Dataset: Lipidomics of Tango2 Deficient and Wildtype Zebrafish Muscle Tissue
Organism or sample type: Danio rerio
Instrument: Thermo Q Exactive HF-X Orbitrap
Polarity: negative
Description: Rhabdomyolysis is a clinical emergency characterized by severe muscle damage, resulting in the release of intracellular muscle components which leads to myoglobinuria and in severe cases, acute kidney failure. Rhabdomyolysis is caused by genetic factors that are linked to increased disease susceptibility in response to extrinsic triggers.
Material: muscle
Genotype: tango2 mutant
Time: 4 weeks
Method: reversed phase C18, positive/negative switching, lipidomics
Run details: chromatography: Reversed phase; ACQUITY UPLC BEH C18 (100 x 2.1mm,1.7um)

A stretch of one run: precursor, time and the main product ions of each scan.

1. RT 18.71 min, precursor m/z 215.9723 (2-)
strong (>30%): 125.8725
medium (5-30%): 126.8806 157.8627
weak (<5%): 60.5714 61.9873 122.8935 156.8949 170.8713 172.9928 219.3429

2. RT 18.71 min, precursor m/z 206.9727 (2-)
strong (>30%): 118.9923 127.8696 162.9824
medium (5-30%): 125.8725 157.8627 159.8595 162.8386 163.8464 164.8951 174.8606 206.9719
weak (<5%): 75.0023 216.3984 216.4253

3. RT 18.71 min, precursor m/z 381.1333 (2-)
strong (>30%): 381.1344
medium (5-30%): 60.7049 154.0528 208.0751 216.3960 240.0654 301.6577 340.9860
weak (<5%): 59.9708 96.9594 107.3292 178.4404 233.6913 360.9906

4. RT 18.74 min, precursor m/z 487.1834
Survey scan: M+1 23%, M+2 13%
strong (>30%): 73.0397 259.1067 487.1823
medium (5-30%): 60.9344 85.0400 173.0582
weak (<5%): 149.1421 307.8814

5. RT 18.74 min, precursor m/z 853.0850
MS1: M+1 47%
strong (>30%): 60.9385 60.9417 711.9295 743.0192
medium (5-30%): 177.0003

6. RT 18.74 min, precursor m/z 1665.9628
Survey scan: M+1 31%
strong (>30%): 186.3994 216.2065 252.1709 375.9842 390.6424 590.8038 712.0856 790.9772
medium (5-30%): 331.1198

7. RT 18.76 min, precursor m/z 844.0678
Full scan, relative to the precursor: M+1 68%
strong (>30%): 215.9469
medium (5-30%): 82.9767 165.0821 203.1296 215.9216 301.7090 431.0809

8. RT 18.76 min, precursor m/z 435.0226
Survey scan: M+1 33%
strong (>30%): 435.0234
weak (<5%): 174.9545 219.0053 327.0056 347.0126 367.0198 415.0155

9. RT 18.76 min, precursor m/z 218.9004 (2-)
strong (>30%): 61.9874 129.8664 158.8927 160.8415 174.9897 175.0373 198.9824 201.8348 217.3595
medium (5-30%): 127.8691 172.8830 184.8758 199.0006 217.3860

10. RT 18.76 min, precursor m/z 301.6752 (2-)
strong (>30%): 217.6004 221.8425 263.8904 265.8860
medium (5-30%): 60.6342 74.8400 116.9273 142.8311 143.9153 223.8401 248.8678 250.8638 262.8834 289.3433

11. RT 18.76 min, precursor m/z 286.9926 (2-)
strong (>30%): 286.9930
medium (5-30%): 217.5900 236.9949 266.9850
weak (<5%): 59.0239 60.6327 73.0394 74.4483 78.5101 109.7134 125.8723 226.9924 238.9929 299.5945

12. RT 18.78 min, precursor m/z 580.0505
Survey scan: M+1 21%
strong (>30%): 580.0506
medium (5-30%): 367.0354
weak (<5%): 192.9493 347.0236 355.1710 378.9175 491.0459 559.0371 560.0418

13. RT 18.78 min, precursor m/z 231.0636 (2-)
strong (>30%): 159.0423 184.9502 231.0641
medium (5-30%): 99.9250 115.9198 127.8693 140.9599 156.9551 167.0677 175.9414 186.9337 187.0739 187.9411 217.0234

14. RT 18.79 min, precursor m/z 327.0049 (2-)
strong (>30%): 327.0060
medium (5-30%): 218.0422 286.9921 307.0016
weak (<5%): 56.4715 60.6146 62.5618 70.9314 78.4586 173.0994 183.1107 247.0003

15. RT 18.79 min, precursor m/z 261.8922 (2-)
strong (>30%): 219.8457 223.8395 246.8693 261.8930
medium (5-30%): 160.8416 202.8875 210.8924 217.2911 220.8526 224.9082 225.8364 228.9025 242.9192 279.8561

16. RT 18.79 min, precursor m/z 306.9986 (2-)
strong (>30%): 306.9999
medium (5-30%): 60.6475 214.9268 217.2869 266.9866 286.9926
weak (<5%): 92.7951 158.9776 161.8420 169.1457 232.0532 240.9895 261.3597 301.7033

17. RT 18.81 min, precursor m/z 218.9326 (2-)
strong (>30%): 60.9330 61.9873 127.8692 129.8663 142.8978 157.8846 160.8415 170.9872 172.8827 174.9899 175.0370 198.9823 201.8348 202.8870

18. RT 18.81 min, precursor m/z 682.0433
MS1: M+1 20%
strong (>30%): 213.0147 453.0339 682.0421
medium (5-30%): 60.9387 143.0110 229.0092 239.0118 453.1060 650.0556
weak (<5%): 271.2794 357.0675 604.4005

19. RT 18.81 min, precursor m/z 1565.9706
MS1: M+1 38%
strong (>30%): 120.2880 191.1829 218.9911 219.0158 370.5051 945.4558 1390.4872

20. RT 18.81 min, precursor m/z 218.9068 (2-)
strong (>30%): 61.9872 127.8692 129.8665 158.8934 160.8418 172.8833 174.9894 175.0381 184.8756 198.9819 201.8347 202.8869
medium (5-30%): 128.8699 161.8566

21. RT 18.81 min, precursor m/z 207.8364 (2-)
strong (>30%): 125.8725 127.8695 162.8387 163.8465
medium (5-30%): 157.8625 159.8596 207.8388
weak (<5%): 99.9250 118.9926 161.8854 162.9826 163.9857 176.8585 219.3055

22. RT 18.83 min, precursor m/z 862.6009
strong (>30%): 215.0398
medium (5-30%): 60.9364 213.0155 215.0649 514.0476 567.5974 746.7181

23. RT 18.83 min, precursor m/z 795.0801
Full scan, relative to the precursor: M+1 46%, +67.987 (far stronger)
strong (>30%): 65.9992 86.0796 245.7265 585.3825 795.0784

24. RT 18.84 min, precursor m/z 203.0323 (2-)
strong (>30%): 159.0422 203.0323
medium (5-30%): 160.8922
weak (<5%): 99.9253 123.8773 143.8647 158.8465 160.0459 161.0121 161.8936 166.8326 182.9881 219.0935 221.8424

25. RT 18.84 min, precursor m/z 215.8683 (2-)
strong (>30%): 125.8725
medium (5-30%): 126.8805 157.8625
weak (<5%): 61.9873 122.8933 170.8707 219.0642 219.0901

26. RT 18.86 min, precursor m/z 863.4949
strong (>30%): 213.0151 215.2398 215.2664
medium (5-30%): 361.6909 533.2240 633.7637 758.4644 783.6786

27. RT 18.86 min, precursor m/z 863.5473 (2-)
strong (>30%): 213.0144 435.0229
medium (5-30%): 193.0073 214.0179 218.7505 347.0109 367.0183 387.0254 436.0296 580.0471 650.0524 682.0450
weak (<5%): 173.0005 405.0158

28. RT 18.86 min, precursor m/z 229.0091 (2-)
strong (>30%): 229.0097
medium (5-30%): 80.9159 125.8723 181.8973
weak (<5%): 60.9317 92.9948 99.9247 100.9250 157.8623 182.9544 184.8770 202.8868 204.8848 209.0034

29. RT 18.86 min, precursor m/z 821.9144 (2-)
strong (>30%): 60.9290 70.1509 78.5435 169.5411 196.9153 197.6803 421.0686

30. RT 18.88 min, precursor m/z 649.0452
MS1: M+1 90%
strong (>30%): 649.0460
medium (5-30%): 218.1472 435.0240
weak (<5%): 199.9116 213.0146 218.1733 301.6963 347.0108 367.0211 387.0238 501.0184 550.6884 580.0535 629.0419

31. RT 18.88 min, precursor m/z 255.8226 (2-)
strong (>30%): 219.8456
weak (<5%): 112.9848 201.8344 217.8500 255.8228

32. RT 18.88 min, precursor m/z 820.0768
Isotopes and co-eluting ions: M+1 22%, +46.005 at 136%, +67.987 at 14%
strong (>30%): 60.9312 820.0730
medium (5-30%): 60.9343 67.0328 226.9489 268.0310 291.8941 701.6981

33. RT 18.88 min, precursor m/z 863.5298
strong (>30%): 66.0751 213.0140 218.1048 218.1309 288.2404 301.6977 509.5601 551.7700
medium (5-30%): 141.0198

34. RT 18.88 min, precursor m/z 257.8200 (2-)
strong (>30%): 219.8456 221.8426
weak (<5%): 203.8317 218.1091 257.8199

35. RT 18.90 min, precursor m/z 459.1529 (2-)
strong (>30%): 245.0911
medium (5-30%): 215.9641 459.1533
weak (<5%): 53.6341 58.4121 60.7479 60.7509 69.1916 164.4306 215.9891 430.8412

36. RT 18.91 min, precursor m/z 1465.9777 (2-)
strong (>30%): 219.3423 920.8152 1183.5276
medium (5-30%): 105.8482 115.3022 125.0624 126.0417 438.1331

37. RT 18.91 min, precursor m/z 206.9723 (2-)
strong (>30%): 118.9922 127.8695 162.9825
medium (5-30%): 75.0022 125.8725 157.8628 159.8597 162.8385 163.8464 164.8949 174.8608 206.9719
weak (<5%): 187.0002 218.6779

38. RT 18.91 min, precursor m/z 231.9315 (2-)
strong (>30%): 99.9249 100.9326 115.9196 116.9275 127.8695 129.9356 142.9433 143.9518 175.9416 181.8978 186.9342 187.9418
medium (5-30%): 159.8592 204.8840

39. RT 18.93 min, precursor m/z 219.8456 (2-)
strong (>30%): 219.8455
weak (<5%): 129.8665 159.8938 160.8416 166.8655 184.8762 201.8347 201.8804 202.8869

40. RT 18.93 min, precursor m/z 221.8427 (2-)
strong (>30%): 221.8426
weak (<5%): 60.9330 161.8940 162.8384 176.8367 186.8727 202.8873 203.8319 203.8764 204.8829 219.8457

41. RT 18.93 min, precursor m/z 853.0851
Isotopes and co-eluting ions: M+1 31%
strong (>30%): 853.0857
medium (5-30%): 64.0026 108.0142 213.0152 396.8852 408.8400 797.2137

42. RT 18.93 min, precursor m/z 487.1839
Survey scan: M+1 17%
strong (>30%): 73.0398 259.1066 487.1832
medium (5-30%): 60.9410 85.0401 173.0579 301.7149
weak (<5%): 57.0528 262.1367

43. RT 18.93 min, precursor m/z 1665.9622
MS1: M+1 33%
strong (>30%): 236.0332 301.6523 712.3286 817.6449
medium (5-30%): 227.2657 232.2906 397.9648 990.1149

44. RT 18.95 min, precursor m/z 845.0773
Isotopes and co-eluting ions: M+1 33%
strong (>30%): 215.9270 215.9541 845.0804
medium (5-30%): 275.1613 391.4090 742.1368

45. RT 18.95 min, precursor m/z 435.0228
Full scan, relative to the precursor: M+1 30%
strong (>30%): 435.0232
weak (<5%): 82.9111 100.9273 152.9945 174.9558 215.8820 215.9069 215.9443 304.9106 306.9962 327.0056 347.0117 367.0175 415.0170

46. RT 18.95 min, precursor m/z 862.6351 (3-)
strong (>30%): 217.3591 217.3846 435.0224

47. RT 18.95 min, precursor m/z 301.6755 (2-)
strong (>30%): 217.3708 221.8433 263.8905 265.8868
medium (5-30%): 60.6439 60.9304 60.9334 165.1592 217.3372 248.8651 250.8623 262.8828 264.8788 265.8573

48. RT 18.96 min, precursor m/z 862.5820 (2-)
strong (>30%): 60.9282 85.2004 123.4262 213.0142 359.8268 533.8762 554.7442 559.5487 702.0172

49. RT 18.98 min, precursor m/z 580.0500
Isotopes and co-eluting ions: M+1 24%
strong (>30%): 580.0500
medium (5-30%): 216.7787 367.0350
weak (<5%): 151.0900 228.9112 418.0046 491.0484 521.9327 559.0411 560.0369

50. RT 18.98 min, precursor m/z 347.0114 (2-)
strong (>30%): 327.0065 347.0119
medium (5-30%): 60.5796 219.1061 306.9973
weak (<5%): 75.5567 102.8159 179.0615 189.1023 286.9919

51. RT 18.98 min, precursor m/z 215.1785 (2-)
strong (>30%): 125.8725
medium (5-30%): 126.8802 157.8626 182.8591
weak (<5%): 61.9873 80.9159 122.8935 159.0426 166.9922 170.8706 186.8991 194.9880 197.1181 219.1027

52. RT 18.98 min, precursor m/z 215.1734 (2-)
strong (>30%): 125.8724
medium (5-30%): 126.8803 157.8625 182.8596
weak (<5%): 78.9178 80.9159 122.8936 153.1282 159.0429 166.9923 170.8702 186.8979 194.9874 219.1035

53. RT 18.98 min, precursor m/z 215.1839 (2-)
strong (>30%): 125.8725 157.8625
medium (5-30%): 126.8797 182.8594
weak (<5%): 61.9873 78.9178 122.8934 128.9953 159.0426 166.9923 170.8702 186.8975 194.9874 219.0994

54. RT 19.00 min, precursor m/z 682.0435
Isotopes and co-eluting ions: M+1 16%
strong (>30%): 213.0146 453.0340 682.0456
medium (5-30%): 60.9379 143.0109 229.0081 239.0117 417.2954 650.0497
weak (<5%): 114.9755 140.1808 182.8716 402.1615 453.1054

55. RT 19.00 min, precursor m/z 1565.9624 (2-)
strong (>30%): 165.8752 219.3788 919.6169

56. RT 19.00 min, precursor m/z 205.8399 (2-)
strong (>30%): 125.8725
medium (5-30%): 157.8626 160.8417 161.8495
weak (<5%): 118.9923 123.8773 162.9826 174.8604 205.8414 218.9953 223.8403

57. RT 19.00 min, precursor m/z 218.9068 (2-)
strong (>30%): 61.9872 129.8667 160.8413 174.9897 198.9819 201.8353 216.4198
medium (5-30%): 127.8693 128.8699 158.8923 170.9878 175.0369 184.8769 202.8871

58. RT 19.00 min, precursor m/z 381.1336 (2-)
strong (>30%): 381.1342
medium (5-30%): 154.0530 208.0757 216.3939 216.4195 240.0651 340.9855
weak (<5%): 60.2372 60.7065 177.0256 192.9304 280.2008 360.9947 375.3690

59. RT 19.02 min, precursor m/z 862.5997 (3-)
strong (>30%): 215.0318 215.0583
medium (5-30%): 301.7047 435.0163

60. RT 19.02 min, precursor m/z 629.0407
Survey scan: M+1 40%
strong (>30%): 629.0393
medium (5-30%): 219.0006
weak (<5%): 59.5182 82.7240 97.6293 129.8114 138.6608 211.4203 609.0322
